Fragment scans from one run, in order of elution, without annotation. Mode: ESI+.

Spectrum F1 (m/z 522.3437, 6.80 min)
```text
104.1066  43%
105.1099  11%
184.0730  100%
185.0765  37%
186.0773  20%
503.3311  6%
504.3343  10%
522.3447  19%
```

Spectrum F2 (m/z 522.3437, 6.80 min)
```text
184.0601  29%
185.0224  8%
186.0437  2%
503.2830  100%
504.2797  38%
```

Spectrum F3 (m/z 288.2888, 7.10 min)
```text
70.0991  4%
88.0591  19%
106.0535  100%
178.0933  2%
245.2762  4%
270.2859  27%
271.2534  3%
288.2856  92%
```

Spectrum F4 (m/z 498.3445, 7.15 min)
```text
184.0243  77%
185.0171  25%
186.0621  8%
479.3419  100%
480.3044  34%
```

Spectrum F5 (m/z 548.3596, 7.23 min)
```text
184.0476  33%
185.0472  10%
186.0901  3%
528.5153  3%
529.3603  100%
530.3359  65%
531.3829  2%
```

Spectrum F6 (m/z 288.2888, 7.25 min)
```text
88.0945  22%
106.0860  100%
270.3073  6%
```

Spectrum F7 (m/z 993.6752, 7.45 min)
```text
104.1067  58%
105.1100  8%
124.9997  3%
184.0733  100%
185.0768  14%
186.0776  3%
258.1101  3%
313.2740  2%
478.3294  11%
479.3323  12%
480.3351  3%
496.3402  57%
497.3430  65%
498.3449  17%
```

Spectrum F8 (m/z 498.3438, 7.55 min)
```text
104.0822  6%
105.0960  3%
184.0420  25%
185.0482  9%
186.0328  2%
479.2962  100%
480.2813  30%
```

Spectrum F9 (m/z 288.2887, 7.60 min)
```text
88.0692  53%
202.2295  3%
227.2346  3%
229.2411  4%
252.9952  6%
269.2579  5%
270.3261  100%
271.2950  27%
```

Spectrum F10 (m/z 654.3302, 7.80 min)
```text
104.1065  9%
184.0731  100%
315.8374  3%
371.9930  3%
393.8738  3%
411.2893  3%
463.2188  16%
475.2787  10%
515.1628  3%
524.2790  4%
534.3515  4%
560.3043  5%
581.2438  7%
598.2238  3%
```

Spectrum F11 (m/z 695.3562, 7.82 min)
```text
92.9006  8%
184.0730  100%
185.0774  11%
231.9244  7%
324.1792  8%
329.1221  7%
464.8532  8%
476.0984  7%
509.4849  7%
541.8998  7%
619.9216  8%
639.3511  38%
655.1664  7%
```

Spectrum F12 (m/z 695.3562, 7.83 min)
```text
184.0473  97%
307.3453  24%
533.2968  18%
591.0700  19%
592.1724  24%
610.0566  21%
635.2842  20%
637.3300  31%
639.3876  100%
657.0786  28%
659.3714  20%
676.3816  17%
677.3763  61%
678.3743  45%
```

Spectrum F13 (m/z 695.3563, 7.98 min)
```text
184.0723  18%
307.2703  35%
573.2377  20%
579.2188  13%
610.2114  30%
635.2021  43%
636.4015  16%
637.3214  39%
639.4000  84%
657.3138  14%
659.2576  33%
676.3887  15%
677.4223  100%
678.4559  54%
```

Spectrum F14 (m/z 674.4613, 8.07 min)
```text
489.1325  6%
527.2836  12%
545.1744  100%
583.3396  18%
601.2023  96%
601.9207  5%
639.3780  26%
656.4806  12%
657.3583  62%
671.4167  2%
```

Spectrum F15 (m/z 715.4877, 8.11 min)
```text
184.1231  20%
532.5150  33%
533.3853  45%
612.1197  28%
639.2242  49%
655.4461  40%
656.3235  27%
657.2300  69%
658.2669  100%
659.2351  37%
679.2731  32%
697.3564  54%
698.5298  47%
715.4946  39%
```

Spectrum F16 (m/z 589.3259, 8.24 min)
```text
445.2466  8%
485.3458  7%
501.2553  9%
503.8050  10%
504.4534  40%
513.1646  6%
527.8969  7%
529.1123  16%
530.3282  52%
531.3209  77%
553.3386  21%
570.3477  8%
571.3687  100%
572.4814  25%
```

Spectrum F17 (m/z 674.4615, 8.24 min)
```text
104.1063  3%
184.0732  100%
393.1566  2%
394.1570  3%
671.3763  15%
672.3792  19%
```

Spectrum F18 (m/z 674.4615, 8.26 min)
```text
184.1199  92%
393.2256  13%
394.2076  14%
531.2745  12%
545.2007  35%
589.3422  35%
601.2260  40%
614.1804  14%
615.4370  21%
639.3855  15%
656.3693  61%
657.4348  100%
671.3966  20%
672.4675  30%
```

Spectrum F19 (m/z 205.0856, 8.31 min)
```text
177.8359  100%
```

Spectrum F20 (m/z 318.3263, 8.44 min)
```text
299.3746  28%
316.7440  100%
```

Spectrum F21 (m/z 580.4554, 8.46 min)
```text
221.0777  3%
265.0934  5%
321.2141  100%
398.2516  36%
421.4037  2%
543.4926  3%
544.4211  2%
561.4931  16%
562.4886  13%
571.2023  7%
580.4532  5%
```

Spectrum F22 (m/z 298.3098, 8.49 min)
```text
69.9997  4%
102.0862  93%
238.0198  6%
254.3110  4%
262.2293  7%
263.2709  7%
270.3279  11%
280.2244  100%
281.2561  7%
```

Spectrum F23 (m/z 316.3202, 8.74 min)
```text
56.9654  1%
71.0797  2%
74.0938  3%
88.0728  10%
106.0835  47%
116.0546  1%
134.0516  22%
187.1166  2%
255.1801  1%
297.3718  1%
298.3370  7%
299.2684  1%
316.3240  100%
```

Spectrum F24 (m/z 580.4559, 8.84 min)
```text
265.0573  7%
301.1795  9%
302.1498  5%
304.2776  2%
321.1437  100%
391.4471  3%
398.2061  3%
520.2612  2%
543.5329  3%
561.4379  16%
562.4299  15%
571.1591  8%
571.9532  3%
```

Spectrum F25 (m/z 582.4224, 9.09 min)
```text
104.1067  16%
133.0859  3%
221.1150  2%
265.1435  13%
266.1463  12%
283.2629  100%
321.2056  33%
322.2090  33%
323.2137  5%
399.2558  2%
526.2604  4%
```

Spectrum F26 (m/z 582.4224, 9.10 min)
```text
265.0740  8%
266.1810  4%
283.2195  17%
321.1732  18%
322.1605  23%
323.1617  3%
397.1791  3%
523.3250  4%
524.3150  100%
525.2829  4%
526.2468  4%
563.4283  10%
564.4111  15%
565.3759  58%
```

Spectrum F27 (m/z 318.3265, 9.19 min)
```text
106.1413  100%
107.1201  28%
134.0691  5%
299.3680  38%
```

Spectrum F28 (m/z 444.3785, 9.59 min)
```text
101.0902  11%
108.0425  9%
117.1343  10%
125.1492  10%
145.1039  18%
164.9192  14%
185.1534  100%
197.9780  10%
203.8229  10%
254.8699  11%
300.1422  45%
324.3274  16%
325.3282  32%
422.1850  10%
```

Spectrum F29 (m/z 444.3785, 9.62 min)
```text
185.1445  49%
283.2201  15%
288.3233  16%
300.1131  15%
316.2695  28%
324.3205  92%
325.2998  40%
359.1566  59%
383.9047  36%
385.3598  17%
386.3047  41%
425.3433  20%
426.3922  100%
427.2028  74%
```

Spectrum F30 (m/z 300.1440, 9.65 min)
```text
172.8499  5%
226.2167  7%
240.1797  26%
254.0920  6%
257.2211  7%
258.9124  9%
264.3251  8%
265.1569  7%
271.3049  10%
272.2661  52%
273.1221  13%
281.2946  17%
282.2538  100%
283.1908  48%
```

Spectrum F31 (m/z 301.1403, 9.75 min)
```text
245.0782  1%
301.1418  100%
```

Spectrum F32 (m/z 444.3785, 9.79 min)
```text
128.9536  8%
143.9569  6%
145.1040  15%
153.0431  6%
167.8369  6%
185.1537  100%
187.9443  6%
210.0106  6%
300.1439  30%
311.2985  7%
324.3244  17%
325.3297  36%
385.3803  5%
434.2729  7%
```

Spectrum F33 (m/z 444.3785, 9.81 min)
```text
185.1674  100%
311.2907  17%
317.3938  13%
358.9766  13%
383.4166  13%
384.1365  39%
385.0337  14%
386.1073  18%
387.1162  18%
388.3821  16%
412.3295  16%
416.4832  18%
426.2740  58%
427.3099  69%
```

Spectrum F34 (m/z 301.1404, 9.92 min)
```text
170.9382  9%
199.0517  10%
213.0984  8%
240.1782  52%
241.0017  41%
242.9953  10%
244.8563  43%
259.2727  10%
268.2676  18%
272.2773  89%
273.2124  19%
282.2216  64%
283.1919  100%
284.1962  12%
```

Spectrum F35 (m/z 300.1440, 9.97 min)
```text
168.9739  11%
186.1424  14%
199.0861  9%
240.0239  35%
240.9125  8%
242.0594  10%
254.2953  10%
258.1073  14%
259.3091  8%
263.9428  10%
267.2948  20%
272.9724  8%
282.2008  100%
283.2027  86%
```

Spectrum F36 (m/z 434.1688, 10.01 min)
```text
98.9838  16%
189.9733  6%
216.0574  8%
216.1373  11%
227.2560  6%
237.0789  100%
270.2791  11%
312.0124  8%
312.2973  21%
415.3597  18%
416.3160  13%
```

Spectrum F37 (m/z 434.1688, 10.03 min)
```text
237.0529  36%
374.0288  2%
384.1192  2%
385.0978  100%
397.6616  2%
415.3500  10%
416.3464  14%
417.1032  20%
```

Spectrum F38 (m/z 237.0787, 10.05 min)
```text
104.1201  100%
151.1503  11%
157.1246  7%
159.1607  6%
177.1169  18%
178.0559  7%
180.2289  8%
191.2000  21%
195.9984  22%
201.1583  20%
209.1757  11%
218.2791  29%
219.2230  100%
220.1997  8%
```

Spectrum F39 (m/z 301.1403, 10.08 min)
```text
170.8673  17%
217.2232  17%
240.2878  39%
241.1836  66%
243.0550  30%
245.0416  76%
255.2199  25%
260.0626  15%
268.3092  23%
272.3217  93%
273.3269  53%
282.2606  90%
283.1752  100%
284.0289  30%
```

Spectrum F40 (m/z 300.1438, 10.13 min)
```text
116.0958  10%
199.2162  20%
239.9605  8%
243.1072  8%
253.2300  12%
258.9814  26%
263.2365  10%
264.1966  9%
268.2628  36%
271.3141  23%
272.3295  39%
281.2635  9%
282.3473  100%
283.2820  52%
```

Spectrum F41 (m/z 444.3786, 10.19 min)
```text
185.1155  100%
270.2179  51%
271.3079  25%
311.2805  15%
324.3897  25%
325.2858  30%
341.0013  21%
342.3515  11%
358.8957  21%
383.9986  11%
386.1607  17%
425.3303  30%
426.4678  44%
427.3446  21%
```

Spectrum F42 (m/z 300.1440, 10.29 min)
```text
109.0888  5%
175.1852  6%
214.9648  15%
240.0287  18%
242.3052  12%
243.2572  8%
245.0321  5%
256.0924  6%
258.0723  9%
259.0803  14%
264.9194  6%
281.3186  14%
282.2010  100%
283.2634  54%
```

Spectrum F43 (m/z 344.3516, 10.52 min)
```text
106.0793  9%
116.1476  10%
134.0886  65%
259.0174  11%
284.3532  37%
285.2974  11%
286.0567  7%
286.8951  8%
302.1741  13%
302.9923  12%
309.2746  8%
312.3598  12%
326.2593  59%
327.2323  100%
```

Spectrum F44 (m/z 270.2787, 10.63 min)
```text
115.9865  14%
173.1944  6%
178.1642  13%
183.0872  6%
200.0782  6%
210.0450  48%
211.1694  16%
212.0184  7%
224.1555  9%
228.2332  8%
228.8395  12%
235.1897  29%
252.2422  100%
253.1664  71%
```

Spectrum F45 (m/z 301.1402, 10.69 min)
```text
187.1718  4%
227.1914  3%
240.2679  10%
240.9781  8%
242.0223  3%
242.9243  4%
245.1207  15%
257.1500  5%
265.0781  4%
268.3292  100%
269.1946  15%
282.2207  11%
283.1785  9%
301.1444  35%
```

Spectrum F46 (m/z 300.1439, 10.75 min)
```text
159.0499  7%
199.1250  5%
213.1809  6%
226.2654  8%
235.9532  6%
240.0849  22%
242.0183  6%
244.2578  6%
254.1872  7%
258.0717  4%
268.3042  100%
272.2917  35%
281.3029  5%
283.3162  26%
```

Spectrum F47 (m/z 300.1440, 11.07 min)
```text
108.0926  9%
155.1043  15%
164.9031  10%
174.1831  8%
185.1132  15%
212.1143  9%
240.0515  66%
256.2930  19%
262.0979  8%
265.3069  16%
272.3261  26%
280.9707  11%
282.1667  91%
283.2843  100%
```

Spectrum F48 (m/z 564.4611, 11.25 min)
```text
270.2139  100%
271.1980  5%
288.2941  6%
321.1841  25%
479.0764  5%
506.4225  3%
507.2980  3%
545.5552  7%
546.4435  47%
547.3311  24%
```

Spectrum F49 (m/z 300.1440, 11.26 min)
```text
87.9590  10%
106.1331  17%
147.0578  9%
157.1962  11%
168.0160  20%
223.1915  18%
240.0758  13%
242.1494  12%
255.2184  12%
259.3007  11%
264.1803  15%
272.3357  30%
282.0695  100%
283.2711  90%
```

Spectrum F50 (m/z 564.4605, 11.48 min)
```text
270.2408  100%
271.3281  4%
321.1925  28%
382.3435  4%
479.2119  5%
503.8072  2%
506.2999  4%
527.5216  4%
528.4268  3%
545.5144  9%
546.4517  50%
547.3929  31%
```

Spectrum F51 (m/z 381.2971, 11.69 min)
```text
172.8937  9%
199.1536  8%
211.0120  7%
227.0802  9%
241.0488  7%
271.1839  7%
295.8742  10%
322.8481  24%
325.2001  8%
336.9666  14%
345.2545  8%
360.0220  8%
363.2143  100%
364.3974  10%
```

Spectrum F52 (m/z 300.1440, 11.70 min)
```text
95.1220  11%
156.9382  9%
167.9773  16%
217.0085  9%
229.2344  9%
240.1452  12%
252.9611  12%
254.2999  14%
258.1706  23%
258.8616  9%
262.0193  8%
281.0737  14%
282.2985  76%
283.2049  100%
```

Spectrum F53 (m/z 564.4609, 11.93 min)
```text
270.3271  80%
321.2024  19%
382.2660  4%
546.4471  34%
564.4556  100%
```

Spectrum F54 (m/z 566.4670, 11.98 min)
```text
270.2796  59%
271.2827  61%
272.2861  6%
321.2066  15%
322.2101  18%
323.2128  3%
547.4568  15%
548.4598  4%
564.4612  7%
566.4689  100%
```

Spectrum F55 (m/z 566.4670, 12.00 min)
```text
270.7436  100%
321.3967  16%
322.3413  20%
547.5543  60%
548.5038  8%
```

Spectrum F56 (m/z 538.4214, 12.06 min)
```text
267.1154  43%
268.2513  44%
281.1798  11%
283.1039  17%
298.3132  10%
478.0644  18%
480.0424  21%
493.5086  13%
503.2043  15%
505.1017  28%
519.4202  11%
520.3979  67%
521.1993  71%
538.4268  100%
```

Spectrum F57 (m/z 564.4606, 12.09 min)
```text
270.2461  100%
270.8839  4%
321.1808  22%
546.4262  40%
```

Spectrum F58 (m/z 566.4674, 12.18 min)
```text
270.2791  56%
271.2823  57%
272.2860  4%
321.2059  19%
322.2094  24%
382.2588  4%
383.2622  7%
547.4554  20%
548.4581  3%
566.4681  100%
```

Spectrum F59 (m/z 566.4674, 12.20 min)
```text
270.2512  98%
271.2489  100%
272.2679  11%
321.2209  29%
322.1951  33%
323.1955  5%
382.2283  6%
383.2209  10%
547.4449  80%
548.5057  18%
```

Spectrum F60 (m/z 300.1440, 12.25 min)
```text
186.2169  40%
196.1470  12%
199.0582  48%
200.1730  33%
215.0599  25%
226.9153  9%
240.1818  97%
241.3010  37%
241.9214  15%
244.2430  31%
257.3031  11%
272.3218  60%
282.3288  62%
283.2393  100%
```

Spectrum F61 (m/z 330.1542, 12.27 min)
```text
125.1661  10%
186.1232  83%
187.1936  26%
210.9901  15%
255.1147  11%
268.3178  26%
270.1423  49%
272.0815  33%
294.0254  20%
295.2048  11%
300.1335  10%
311.1742  39%
312.3385  100%
313.2487  53%
```

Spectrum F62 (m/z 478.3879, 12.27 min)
```text
126.0225  12%
128.0178  11%
128.9525  13%
164.9206  20%
167.9933  100%
226.2530  9%
227.2562  8%
233.1528  17%
234.1561  19%
316.3260  6%
323.3523  13%
460.2329  13%
467.4634  8%
478.3835  8%
```

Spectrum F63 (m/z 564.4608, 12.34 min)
```text
265.0771  2%
270.2579  100%
321.1941  31%
382.2282  7%
545.6507  5%
546.4749  47%
547.4492  7%
```

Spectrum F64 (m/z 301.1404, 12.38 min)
```text
161.1817  20%
170.9718  32%
185.0928  20%
189.2185  20%
241.1217  34%
241.9773  13%
243.0615  19%
244.9691  100%
254.0196  13%
255.1986  30%
259.2891  28%
262.9378  11%
282.2720  23%
283.1170  91%
```

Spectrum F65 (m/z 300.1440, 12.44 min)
```text
139.0359  10%
168.1361  16%
169.1682  19%
170.0051  19%
178.1646  12%
198.9384  21%
238.1645  17%
254.1755  10%
257.7820  26%
265.2642  19%
272.3172  32%
272.9319  12%
282.2774  100%
283.1708  70%
```

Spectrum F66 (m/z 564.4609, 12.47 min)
```text
265.1730  2%
270.2795  100%
271.0378  3%
321.2093  30%
382.2667  5%
546.4499  44%
```

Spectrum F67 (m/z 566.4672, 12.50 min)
```text
270.2794  50%
271.2826  52%
272.2859  5%
321.2065  16%
322.2098  21%
323.2125  3%
382.2591  3%
383.2627  4%
547.4564  15%
548.4599  4%
564.4453  2%
566.4686  100%
```

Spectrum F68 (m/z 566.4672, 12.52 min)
```text
271.3207  100%
321.2626  25%
322.2286  32%
323.1984  4%
382.2679  3%
383.2603  5%
481.3597  2%
547.4698  76%
548.4136  14%
```

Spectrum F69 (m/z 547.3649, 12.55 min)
```text
265.1427  5%
321.2055  100%
322.2088  18%
364.2476  22%
365.2510  4%
```

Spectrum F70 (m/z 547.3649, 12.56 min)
```text
265.1472  11%
321.2237  100%
322.2082  22%
364.2073  15%
365.3138  6%
392.4586  3%
487.3181  3%
489.1869  2%
490.3571  2%
503.4830  2%
528.4118  15%
529.3848  36%
530.4146  13%
```

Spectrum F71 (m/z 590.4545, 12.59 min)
```text
235.1405  2%
291.2230  3%
447.3245  4%
485.3850  4%
505.0760  9%
530.3914  5%
531.5372  3%
532.5621  7%
551.6333  2%
554.2021  4%
555.2701  2%
571.5674  6%
572.4726  13%
573.3823  100%
```

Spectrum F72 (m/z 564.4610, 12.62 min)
```text
265.1402  2%
270.2710  100%
321.2181  29%
382.2666  5%
546.4627  47%
547.4434  3%
```

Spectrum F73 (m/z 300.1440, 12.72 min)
```text
168.0780  8%
215.0971  13%
240.1260  38%
242.0326  18%
252.0501  11%
254.2825  8%
255.1370  7%
258.1252  9%
264.1585  11%
272.0893  21%
280.9893  11%
282.1826  100%
283.1065  71%
285.0118  7%
```

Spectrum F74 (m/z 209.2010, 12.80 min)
```text
139.1623  12%
149.0357  100%
167.0489  59%
190.9672  99%
```

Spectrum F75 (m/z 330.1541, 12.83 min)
```text
87.1068  16%
186.0767  100%
187.1542  28%
207.2238  16%
245.1121  27%
270.3039  26%
272.0297  41%
288.0841  24%
293.2086  21%
295.0795  16%
296.0845  20%
311.3190  55%
312.2795  90%
313.2000  39%
```

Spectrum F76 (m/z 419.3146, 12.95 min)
```text
113.1122  5%
127.1019  88%
141.1861  5%
149.0877  10%
167.0638  3%
261.1368  8%
273.8814  3%
275.0561  100%
279.2007  3%
289.1316  5%
293.1724  44%
307.1996  2%
401.3240  2%
```

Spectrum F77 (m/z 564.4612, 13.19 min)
```text
265.1461  10%
270.2452  100%
271.2539  8%
316.2717  40%
321.1818  8%
503.9029  4%
505.5720  4%
507.4362  9%
508.3459  76%
509.2737  4%
518.5235  10%
545.4282  13%
546.3931  46%
547.3655  24%
```

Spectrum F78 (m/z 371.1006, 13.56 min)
```text
149.0448  6%
266.9988  100%
268.9779  4%
281.0510  15%
285.0095  91%
299.0614  5%
339.0380  5%
355.0698  97%
```

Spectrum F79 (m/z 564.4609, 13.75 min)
```text
221.1417  3%
265.1949  9%
270.3052  100%
508.3715  24%
546.4471  14%
```

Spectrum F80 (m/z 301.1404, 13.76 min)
```text
121.1058  19%
170.9877  40%
187.2125  25%
189.1669  21%
213.2312  20%
219.0834  18%
227.0647  23%
243.0683  29%
245.1678  52%
255.2032  21%
256.2739  17%
273.1921  53%
282.2238  56%
283.2327  100%
```

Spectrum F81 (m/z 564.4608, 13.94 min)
```text
221.0792  2%
265.0592  10%
270.2294  100%
507.3524  4%
508.3435  63%
546.4224  19%
547.2831  3%
```

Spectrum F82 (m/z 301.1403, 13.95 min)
```text
147.0092  7%
170.9637  11%
188.9603  6%
240.8288  37%
242.0398  6%
245.1641  21%
254.2371  7%
255.1203  18%
256.9079  13%
258.8922  17%
269.2131  7%
282.1356  11%
283.1695  24%
301.1422  100%
```

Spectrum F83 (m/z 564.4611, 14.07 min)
```text
237.1298  3%
265.0826  8%
270.2663  100%
288.2380  2%
507.4816  15%
508.3746  99%
509.0913  3%
536.4312  5%
546.4408  22%
```

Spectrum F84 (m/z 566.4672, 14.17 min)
```text
221.1170  5%
222.1204  4%
265.1433  14%
266.1466  11%
270.2788  98%
271.2821  100%
272.2855  6%
451.3243  9%
508.3958  25%
509.4017  72%
510.4048  9%
537.4704  7%
547.4549  15%
566.4680  100%
```

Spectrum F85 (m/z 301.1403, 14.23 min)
```text
129.0640  18%
171.0459  33%
191.2298  14%
192.8190  17%
199.1379  14%
240.1587  70%
240.9897  55%
243.0049  28%
245.0858  100%
255.1491  23%
259.2855  17%
272.2755  49%
273.0731  24%
283.2227  80%
```

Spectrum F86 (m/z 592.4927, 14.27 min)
```text
298.3239  100%
299.2831  3%
321.2154  18%
574.4780  36%
575.4203  3%
```

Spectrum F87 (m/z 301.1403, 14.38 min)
```text
164.0321  13%
171.0944  12%
218.1404  12%
225.1838  15%
240.0340  28%
241.1515  66%
242.9978  22%
245.1145  65%
254.0096  11%
254.9591  38%
274.8489  14%
282.2186  44%
283.1046  100%
284.1841  16%
```

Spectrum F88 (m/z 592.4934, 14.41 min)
```text
298.3004  100%
299.2716  3%
321.1898  18%
574.4742  38%
575.4792  3%
```

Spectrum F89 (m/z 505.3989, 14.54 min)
```text
298.3162  8%
329.3076  11%
419.8135  8%
420.8976  8%
443.5274  8%
445.4633  14%
447.0101  17%
459.2009  5%
467.3893  6%
468.9267  10%
473.5270  8%
487.4290  41%
488.4701  13%
496.9933  100%
```

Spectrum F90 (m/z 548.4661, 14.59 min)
```text
219.1771  19%
270.2523  100%
305.1609  8%
492.4038  8%
530.3949  4%
```

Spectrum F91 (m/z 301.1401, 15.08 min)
```text
170.9472  23%
173.0878  13%
186.9967  22%
218.9279  14%
233.2783  15%
240.1537  47%
240.9213  23%
243.1174  28%
245.1224  100%
259.0314  34%
272.2015  37%
282.1582  56%
283.3514  78%
292.1093  36%
```

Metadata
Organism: Homo sapiens
Extract: modified Folch chloroform/methanol
Method: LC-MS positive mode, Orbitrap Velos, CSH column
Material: plasma
Data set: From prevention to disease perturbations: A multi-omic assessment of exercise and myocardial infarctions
